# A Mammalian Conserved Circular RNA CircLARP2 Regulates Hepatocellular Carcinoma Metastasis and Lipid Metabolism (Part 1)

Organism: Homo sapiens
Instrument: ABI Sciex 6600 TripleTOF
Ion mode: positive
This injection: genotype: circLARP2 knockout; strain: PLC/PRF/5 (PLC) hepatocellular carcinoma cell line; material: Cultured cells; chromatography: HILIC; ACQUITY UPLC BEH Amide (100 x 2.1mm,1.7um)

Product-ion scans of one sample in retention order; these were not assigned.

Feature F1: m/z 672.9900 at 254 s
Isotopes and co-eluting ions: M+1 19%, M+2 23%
138.9360, 4%
208.0137, 100%
209.0140, 12%
210.0127, 38%
234.9194, 6%
236.9094, 4%
281.0079, 61%
305.9935, 27%
307.9829, 24%
377.0656, 34%
378.0677, 5%
378.9918, 22%
379.0547, 39%
403.9561, 4%
405.9553, 12%
416.9519, 4%
475.0209, 5%
475.0453, 11%
476.9615, 11%
476.9799, 5%
477.0290, 11%

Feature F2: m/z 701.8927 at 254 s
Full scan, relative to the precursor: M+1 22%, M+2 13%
136.9374, 7%
138.9393, 4%
176.8875, 4%
208.0116, 56%
209.0161, 4%
210.0107, 46%
212.0050, 4%
234.9151, 13%
236.9137, 28%
238.9187, 7%
305.9886, 54%
306.9948, 5%
307.9879, 100%
308.9899, 5%
309.9911, 23%
332.8887, 6%
334.8915, 35%
336.8849, 9%
403.9702, 22%
405.9723, 73%
406.9554, 6%
407.9567, 39%

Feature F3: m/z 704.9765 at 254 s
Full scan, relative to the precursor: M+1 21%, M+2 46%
136.9325, 3%
138.9377, 3%
208.0177, 27%
210.0148, 3%
234.9237, 5%
241.9933, 100%
281.0055, 3%
305.9886, 19%
307.9879, 3%
309.9763, 3%
310.8527, 7%
312.8503, 5%
312.8652, 3%
332.8964, 5%
339.9689, 20%
403.9504, 5%
403.9758, 5%
408.9677, 5%
411.0420, 67%
437.9497, 10%
437.9615, 5%
509.0255, 18%

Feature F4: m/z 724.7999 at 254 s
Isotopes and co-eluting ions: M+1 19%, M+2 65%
136.9407, 5%
234.9151, 28%
332.8964, 100%
430.8708, 12%
528.8395, 4%

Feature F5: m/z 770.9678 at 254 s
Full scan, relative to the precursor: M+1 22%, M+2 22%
208.0116, 81%
210.0107, 21%
234.9194, 20%
236.9094, 9%
281.0150, 45%
305.9862, 86%
307.9903, 40%
332.9016, 20%
334.8864, 15%
377.0738, 74%
378.9781, 40%
379.0602, 64%
403.9702, 85%
405.9496, 87%
475.0423, 81%
476.9677, 61%
477.0382, 100%
503.9465, 11%
514.9012, 11%
573.0317, 11%
575.0146, 29%
672.9946, 9%

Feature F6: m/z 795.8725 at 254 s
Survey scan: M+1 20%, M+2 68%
208.0137, 11%
234.9194, 8%
305.9935, 29%
332.8990, 28%
403.9730, 100%
430.8591, 6%
501.9454, 32%
528.8330, 8%
528.8524, 3%
599.9209, 25%

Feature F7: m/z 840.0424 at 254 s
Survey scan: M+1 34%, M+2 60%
208.0137, 23%
305.9886, 10%
332.8939, 4%
377.0602, 52%
403.9589, 24%
475.0392, 100%
546.1249, 47%
573.0115, 16%
644.0863, 20%
742.0790, 11%
742.1058, 4%

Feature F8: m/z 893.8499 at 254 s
208.0137, 5%
234.9108, 5%
234.9259, 6%
305.9862, 16%
306.0034, 18%
332.8887, 32%
403.9702, 100%
430.8532, 10%
430.8766, 9%
430.9058, 5%
501.9548, 55%
528.8459, 21%
528.8750, 9%
599.9209, 87%
626.8179, 5%
626.8425, 5%
697.9005, 20%

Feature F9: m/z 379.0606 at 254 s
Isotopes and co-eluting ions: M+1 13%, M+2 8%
40.9588, 40%
84.9109, 15%
84.9200, 7%
109.9138, 7%
207.9792, 7%
208.0096, 95%
210.0107, 97%
280.1652, 7%
281.0197, 100%

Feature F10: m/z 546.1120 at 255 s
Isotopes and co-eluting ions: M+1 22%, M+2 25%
208.0157, 100%
377.0738, 6%

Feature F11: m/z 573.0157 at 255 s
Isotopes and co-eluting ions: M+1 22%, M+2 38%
208.0137, 100%
305.9935, 7%
377.0602, 13%

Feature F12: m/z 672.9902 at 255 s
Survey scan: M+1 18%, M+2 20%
176.8707, 5%
176.8819, 5%
207.9812, 4%
208.0076, 100%
209.0120, 5%
210.0107, 42%
234.9151, 9%
236.9137, 3%
281.0079, 62%
305.9886, 26%
307.9928, 36%
318.9694, 5%
377.0684, 36%
378.9891, 20%
379.0547, 38%
403.9561, 7%
403.9899, 5%
405.9751, 8%
475.0484, 9%
476.9584, 7%
477.0106, 9%
477.0567, 9%

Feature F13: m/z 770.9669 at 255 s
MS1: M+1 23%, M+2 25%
208.0137, 69%
210.0148, 42%
234.9108, 10%
236.9137, 9%
281.0032, 32%
305.9960, 71%
307.9829, 43%
332.8887, 9%
377.0656, 74%
378.9918, 38%
379.0520, 50%
403.9617, 75%
405.9610, 64%
475.0453, 83%
476.9554, 34%
476.9830, 44%
477.0475, 100%
503.9308, 13%
503.9497, 8%
573.0249, 11%
574.9304, 9%
575.0180, 20%

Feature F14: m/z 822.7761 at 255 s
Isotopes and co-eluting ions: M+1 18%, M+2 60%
136.9407, 3%
234.9194, 16%
332.8939, 100%
430.8766, 33%
528.8459, 47%
626.8285, 5%

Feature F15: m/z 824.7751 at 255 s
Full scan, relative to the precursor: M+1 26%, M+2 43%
136.9391, 4%
234.9129, 23%
236.9137, 10%
332.8964, 100%
334.8993, 67%
372.8290, 6%
430.8649, 37%
432.8653, 34%
470.8098, 7%
528.8588, 28%
530.8578, 45%
568.7742, 4%
626.8214, 5%
626.8496, 4%
628.8354, 7%

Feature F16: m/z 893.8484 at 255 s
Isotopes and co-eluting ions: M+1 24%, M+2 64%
208.0137, 5%
234.9173, 8%
305.9862, 15%
332.8913, 30%
403.9589, 100%
430.8708, 10%
430.8999, 5%
501.9391, 51%
528.8491, 26%
599.9141, 86%
697.9005, 13%
697.9711, 3%

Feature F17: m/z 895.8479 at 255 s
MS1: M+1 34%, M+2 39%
208.0157, 7%
234.9108, 9%
305.9911, 18%
308.0002, 11%
332.8990, 49%
334.8941, 19%
403.9702, 73%
404.9593, 7%
405.9695, 69%
430.8649, 17%
432.8594, 9%
501.9548, 42%
503.9371, 37%
528.8427, 9%
530.8514, 22%
541.8871, 7%
599.9278, 51%
600.9057, 7%
600.9333, 7%
601.9223, 100%
697.8857, 11%
699.8843, 28%

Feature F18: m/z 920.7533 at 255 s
234.9216, 8%
332.8964, 53%
430.8649, 24%
528.8524, 100%
626.8214, 42%

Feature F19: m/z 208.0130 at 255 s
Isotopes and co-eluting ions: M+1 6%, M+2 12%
120.0908, 100%

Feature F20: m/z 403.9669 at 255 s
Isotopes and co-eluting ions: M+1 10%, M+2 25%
136.9408, 5%
208.0138, 100%

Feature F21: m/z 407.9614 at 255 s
40.9615, 19%
94.9221, 5%
96.9218, 5%
112.8995, 5%
136.9391, 11%
138.9411, 8%
208.0097, 55%
209.0182, 5%
210.0129, 100%
211.0078, 5%
211.9724, 5%
212.0092, 32%

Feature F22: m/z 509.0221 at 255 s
114.8986, 6%
208.0158, 26%
212.8715, 6%
214.8649, 4%
242.0021, 100%

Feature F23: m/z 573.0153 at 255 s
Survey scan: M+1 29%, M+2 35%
208.0138, 100%
305.9912, 6%
377.0659, 15%

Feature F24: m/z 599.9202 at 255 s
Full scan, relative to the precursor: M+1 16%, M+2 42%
136.9375, 7%
208.0138, 100%
234.9174, 11%
305.9888, 33%
403.9619, 4%

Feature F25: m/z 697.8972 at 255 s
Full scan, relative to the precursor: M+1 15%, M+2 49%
208.0138, 48%
234.9174, 20%
305.9888, 96%
332.8940, 16%
403.9648, 100%
501.9520, 3%

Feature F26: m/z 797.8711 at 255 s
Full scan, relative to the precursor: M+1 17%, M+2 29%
136.9408, 4%
176.8726, 4%
208.0077, 16%
210.0149, 6%
234.9109, 7%
236.9182, 6%
305.9839, 36%
307.9880, 23%
332.8992, 25%
334.8892, 29%
403.9619, 100%
404.9709, 7%
404.9906, 7%
405.9640, 85%
430.8768, 6%
432.8655, 7%
501.9551, 24%
503.9405, 37%
530.8387, 6%
599.9178, 14%
599.9419, 9%
601.9330, 33%

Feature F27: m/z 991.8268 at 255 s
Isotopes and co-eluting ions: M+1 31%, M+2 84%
208.0138, 3%
305.9863, 5%
332.9043, 9%
403.9732, 30%
430.8622, 6%
430.8885, 5%
501.9425, 25%
528.8365, 26%
599.9247, 83%
626.8077, 8%
626.8253, 25%
697.9084, 100%
795.8260, 5%
795.8657, 5%
795.9211, 3%

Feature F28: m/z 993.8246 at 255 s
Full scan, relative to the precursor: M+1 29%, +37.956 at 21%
332.8992, 17%
334.8789, 11%
334.8943, 7%
334.9097, 5%
403.9760, 28%
405.9697, 10%
430.8652, 5%
430.8943, 5%
501.9551, 17%
503.9500, 18%
528.8591, 13%
530.8290, 15%
599.9247, 52%
601.8710, 8%
601.9227, 100%
626.8394, 7%
628.8287, 18%
628.8428, 8%
697.8972, 43%
697.9603, 8%
698.8925, 7%
699.8884, 72%

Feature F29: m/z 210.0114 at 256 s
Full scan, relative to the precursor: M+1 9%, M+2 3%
40.9606, 100%

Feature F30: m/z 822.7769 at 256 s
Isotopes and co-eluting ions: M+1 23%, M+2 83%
234.9217, 16%
332.8940, 100%
430.8681, 36%
528.8494, 58%
626.8183, 4%

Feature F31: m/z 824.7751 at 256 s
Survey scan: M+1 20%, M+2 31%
136.9408, 4%
234.9196, 22%
236.9117, 10%
332.8940, 100%
334.8866, 68%
430.8710, 33%
432.8743, 37%
470.8254, 3%
528.8494, 31%
530.8452, 48%
628.8217, 7%

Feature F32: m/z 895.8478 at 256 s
234.9174, 11%
305.9962, 30%
308.0028, 11%
332.9043, 38%
334.8969, 26%
403.9676, 72%
405.9669, 58%
430.8681, 11%
432.8772, 15%
501.9425, 43%
503.9626, 51%
528.8365, 17%
530.8549, 21%
530.8808, 14%
599.9247, 55%
601.9054, 100%
639.8569, 9%
639.8782, 9%
697.8972, 9%
697.9269, 9%
699.8475, 9%
699.8922, 26%

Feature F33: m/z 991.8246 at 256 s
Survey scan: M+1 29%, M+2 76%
305.9962, 4%
332.8889, 12%
403.9676, 32%
430.8593, 7%
430.8914, 3%
501.9394, 22%
528.8591, 16%
599.9144, 100%
626.8077, 10%
626.8323, 12%
697.8898, 65%
795.8538, 3%
795.8934, 3%

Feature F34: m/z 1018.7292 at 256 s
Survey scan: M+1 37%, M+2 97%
332.8992, 19%
430.8768, 18%
528.8430, 100%
626.8323, 98%
724.7794, 6%
822.7810, 3%

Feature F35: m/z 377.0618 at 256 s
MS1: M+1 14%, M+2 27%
178.8780, 5%
207.9693, 5%
208.0138, 100%

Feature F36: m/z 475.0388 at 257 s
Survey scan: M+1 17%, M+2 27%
208.0159, 100%

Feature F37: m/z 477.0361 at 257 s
40.9588, 4%
208.0118, 83%
209.0142, 4%
210.0088, 68%
281.0034, 100%
318.9622, 4%
318.9722, 4%

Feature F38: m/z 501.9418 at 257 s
136.9408, 9%
208.0138, 100%
234.9131, 3%

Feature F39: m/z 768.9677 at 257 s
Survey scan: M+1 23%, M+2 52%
208.0098, 53%
234.9239, 7%
305.9889, 44%
332.8890, 7%
374.8508, 3%
377.0632, 72%
403.9592, 67%
475.0396, 100%
501.9458, 4%
501.9773, 3%
573.0220, 16%
573.0422, 16%
671.0026, 3%

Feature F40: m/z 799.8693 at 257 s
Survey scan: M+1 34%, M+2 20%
208.0037, 13%
208.0199, 33%
210.0027, 20%
210.0170, 13%
236.9139, 20%
305.9913, 20%
307.9856, 33%
309.9889, 26%
332.9018, 33%
334.8893, 33%
336.8903, 20%
403.9790, 60%
405.9641, 100%
407.9740, 44%
501.9427, 20%
503.9375, 36%
505.9363, 26%
505.9615, 20%
532.8481, 20%
601.9056, 20%
603.9034, 60%
603.9276, 26%

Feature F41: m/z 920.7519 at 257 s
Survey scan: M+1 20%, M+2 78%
234.9153, 6%
332.8993, 40%
430.8711, 20%
528.8464, 100%
626.8325, 38%

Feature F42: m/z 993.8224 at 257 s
234.9196, 5%
305.9938, 5%
332.8993, 14%
334.8841, 7%
403.9677, 29%
405.9641, 30%
430.8740, 5%
432.8715, 5%
501.9395, 22%
501.9615, 16%
503.9406, 19%
528.8593, 21%
530.8453, 24%
599.9283, 71%
600.9234, 7%
601.9263, 100%
626.8360, 9%
628.7972, 7%
628.8254, 22%
697.9085, 36%
698.8964, 5%
699.8923, 98%

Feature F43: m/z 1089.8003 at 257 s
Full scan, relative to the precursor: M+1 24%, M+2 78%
305.9839, 4%
332.8813, 7%
403.9677, 28%
430.8682, 6%
501.9615, 16%
528.8560, 25%
528.8884, 4%
530.8583, 4%
599.9214, 61%
626.8008, 17%
626.8642, 19%
697.8974, 100%
724.7947, 7%
724.8174, 4%
795.8064, 4%
795.8857, 15%
795.9254, 4%
822.7328, 4%
893.8019, 6%
893.8397, 12%
893.8901, 7%
991.8132, 4%

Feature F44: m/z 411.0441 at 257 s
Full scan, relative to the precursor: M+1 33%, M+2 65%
114.8941, 60%
136.9474, 20%
138.9361, 20%
208.0098, 20%
208.0260, 40%
210.0088, 20%
241.9978, 100%
242.0197, 60%

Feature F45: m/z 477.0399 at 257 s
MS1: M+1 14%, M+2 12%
208.0159, 66%
209.0081, 6%
209.0203, 4%
210.0129, 94%
281.0081, 100%
281.0435, 6%

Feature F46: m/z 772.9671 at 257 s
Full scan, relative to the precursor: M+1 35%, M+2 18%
176.8708, 25%
208.0220, 50%
209.0122, 25%
210.0109, 38%
281.0058, 100%
305.9839, 50%
306.0012, 38%
307.9782, 50%
377.0578, 69%
377.0823, 38%
378.9757, 50%
378.9949, 38%
379.0414, 38%
379.0633, 96%
380.9918, 38%
405.9641, 97%
407.9740, 50%
476.9711, 63%
477.0570, 87%
478.9465, 50%
478.9742, 50%
479.0388, 63%

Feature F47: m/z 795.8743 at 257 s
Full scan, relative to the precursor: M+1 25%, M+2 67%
208.0098, 14%
234.9153, 9%
305.9889, 25%
332.8941, 20%
403.9677, 100%
430.8711, 6%
501.9427, 26%
599.9146, 16%

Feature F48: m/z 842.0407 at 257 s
208.0159, 60%
281.0105, 40%
305.9766, 40%
332.8813, 40%
377.0578, 100%
379.0578, 40%
403.9592, 40%
447.9135, 40%
450.0692, 40%
475.0611, 80%
476.9527, 60%
476.9742, 60%
477.0202, 60%
477.0448, 80%
501.9584, 40%
546.0728, 40%
546.1254, 80%
548.0416, 100%
548.0613, 40%
548.1074, 60%
575.0050, 40%
646.0248, 40%

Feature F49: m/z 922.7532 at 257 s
234.9239, 8%
236.9118, 4%
332.8916, 45%
334.8815, 38%
430.8770, 24%
432.8627, 30%
528.8464, 83%
529.8454, 4%
530.8583, 100%
626.8149, 23%
628.8536, 42%
666.7250, 4%
666.7722, 3%

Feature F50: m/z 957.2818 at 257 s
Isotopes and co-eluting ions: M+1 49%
234.9196, 41%
332.8839, 55%
334.8969, 28%
403.9677, 69%
405.9500, 28%
430.8624, 28%
430.8770, 41%
501.9521, 41%
501.9710, 28%
528.8560, 100%
530.8129, 28%
530.8356, 28%
530.8518, 69%
530.8745, 41%
599.9283, 55%
601.9332, 41%
626.7973, 41%
626.8184, 55%
628.7937, 41%
628.8500, 55%
697.9271, 41%
699.8923, 55%

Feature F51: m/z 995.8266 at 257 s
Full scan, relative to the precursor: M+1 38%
234.9261, 16%
332.8813, 16%
332.9095, 16%
334.8867, 25%
334.9201, 16%
403.9620, 16%
403.9761, 16%
405.9641, 41%
407.9797, 16%
503.9343, 25%
530.8292, 25%
530.8486, 33%
599.8939, 25%
599.9387, 66%
601.9366, 100%
603.9137, 62%
628.8148, 25%
699.8440, 24%
699.8961, 81%
699.9370, 41%
701.7374, 25%
701.8864, 86%

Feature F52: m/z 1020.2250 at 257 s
234.9088, 8%
234.9282, 8%
332.8993, 38%
333.8871, 8%
334.8893, 30%
334.9073, 17%
430.8448, 8%
430.8624, 17%
432.8481, 8%
432.8861, 17%
528.8528, 77%
529.8260, 8%
530.8421, 72%
626.8220, 53%
627.8286, 13%
628.8184, 100%
724.8099, 8%
726.7671, 17%
726.8201, 8%
822.7812, 8%
822.8094, 8%
824.7534, 17%

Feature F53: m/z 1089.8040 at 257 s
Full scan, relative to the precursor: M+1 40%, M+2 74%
305.9938, 4%
332.8813, 6%
403.9733, 11%
430.8740, 4%
501.9427, 13%
501.9647, 13%
501.9962, 4%
528.8334, 22%
528.8690, 18%
599.8044, 4%
599.9111, 48%
626.8220, 23%
626.8501, 24%
628.8184, 6%
697.9011, 100%
724.8288, 4%
795.8658, 18%
795.9016, 15%
822.7772, 4%
893.8439, 11%
893.9028, 8%
893.9196, 9%

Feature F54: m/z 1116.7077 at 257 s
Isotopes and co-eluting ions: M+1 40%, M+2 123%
332.9095, 9%
430.8682, 10%
430.9003, 3%
528.8464, 48%
626.8325, 100%
724.8099, 24%
822.7651, 33%
920.7634, 16%
920.8104, 9%
1018.7232, 5%
1018.7905, 3%

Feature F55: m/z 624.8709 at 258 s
305.9910, 100%

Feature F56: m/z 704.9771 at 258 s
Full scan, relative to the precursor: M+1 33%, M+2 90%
208.0096, 38%
211.0219, 23%
234.9258, 15%
236.9137, 15%
241.9976, 100%
305.9935, 31%
307.9977, 15%
310.8452, 43%
310.8724, 15%
312.8428, 15%
312.8577, 15%
332.8681, 15%
332.8989, 15%
334.9017, 15%
334.9120, 15%
339.9740, 15%
403.9673, 15%
408.8227, 15%
408.9477, 15%
411.0419, 38%
411.0675, 38%
509.0127, 23%

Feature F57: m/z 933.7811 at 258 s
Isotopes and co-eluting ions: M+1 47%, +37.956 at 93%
136.9423, 11%
176.8669, 11%
179.1805, 5%
332.8938, 11%
372.8208, 11%
372.8398, 11%
430.8911, 11%
443.9041, 22%
470.8006, 16%
470.8220, 11%
470.8250, 11%
541.8673, 48%
541.9164, 16%
568.7842, 16%
568.8110, 11%
639.8670, 100%
639.9061, 27%
666.7824, 11%
677.8333, 11%
737.8359, 67%
737.9046, 22%
835.7740, 11%

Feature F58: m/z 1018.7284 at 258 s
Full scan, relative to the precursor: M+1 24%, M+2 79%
332.8912, 19%
430.8765, 16%
528.8426, 80%
626.8283, 100%
724.7940, 7%
822.7803, 4%

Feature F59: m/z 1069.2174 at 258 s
234.9108, 29%
332.8938, 49%
332.9168, 20%
334.8992, 20%
430.8677, 20%
430.8911, 20%
430.9086, 20%
528.8361, 100%
528.8684, 49%
529.8351, 20%
529.8804, 20%
530.8156, 20%
530.8448, 39%
530.8642, 20%
626.7932, 29%
626.8143, 77%
626.8705, 20%
627.8138, 20%
628.7825, 29%
628.8177, 39%
920.7838, 29%
1020.7234, 29%

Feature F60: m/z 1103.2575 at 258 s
332.8861, 75%
332.9168, 25%
403.9560, 25%
430.8648, 50%
501.9610, 25%
528.8199, 75%
528.8394, 100%
528.8781, 25%
529.8318, 25%
530.8416, 25%
599.8967, 50%
599.9311, 75%
612.8589, 25%
626.8072, 50%
626.8354, 100%
628.8388, 25%
697.8669, 50%
697.9041, 75%
724.7827, 50%
822.7642, 50%
893.8598, 50%
920.7923, 75%

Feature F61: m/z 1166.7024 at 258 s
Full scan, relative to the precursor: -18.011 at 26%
234.9172, 25%
332.8963, 50%
334.9069, 25%
430.8619, 25%
528.8102, 50%
528.8587, 100%
528.8813, 25%
530.8286, 25%
530.8513, 25%
530.8771, 25%
626.8283, 85%
626.8952, 25%
628.7859, 25%
628.8282, 50%
724.8016, 62%
822.7925, 37%
920.7454, 37%
920.7625, 37%
922.7463, 37%
922.8061, 37%
1020.7728, 37%
1116.7295, 37%

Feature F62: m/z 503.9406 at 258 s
136.9374, 17%
138.9393, 10%
176.8744, 3%
208.0136, 100%
210.0107, 70%
234.9194, 5%
236.9115, 3%
305.9787, 3%
307.9853, 6%

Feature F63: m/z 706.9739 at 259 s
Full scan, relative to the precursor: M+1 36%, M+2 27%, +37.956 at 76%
176.8762, 25%
208.0096, 25%
236.9137, 25%
241.9932, 75%
243.9931, 75%
306.0009, 100%
307.9902, 75%
312.8254, 25%
312.8652, 25%
332.8963, 25%
334.9120, 25%
339.9688, 50%
341.9408, 25%
411.0362, 50%
412.7359, 25%
412.8102, 25%
412.8444, 25%
413.0443, 100%
490.8249, 25%
509.0349, 25%
510.7801, 50%
511.0279, 50%
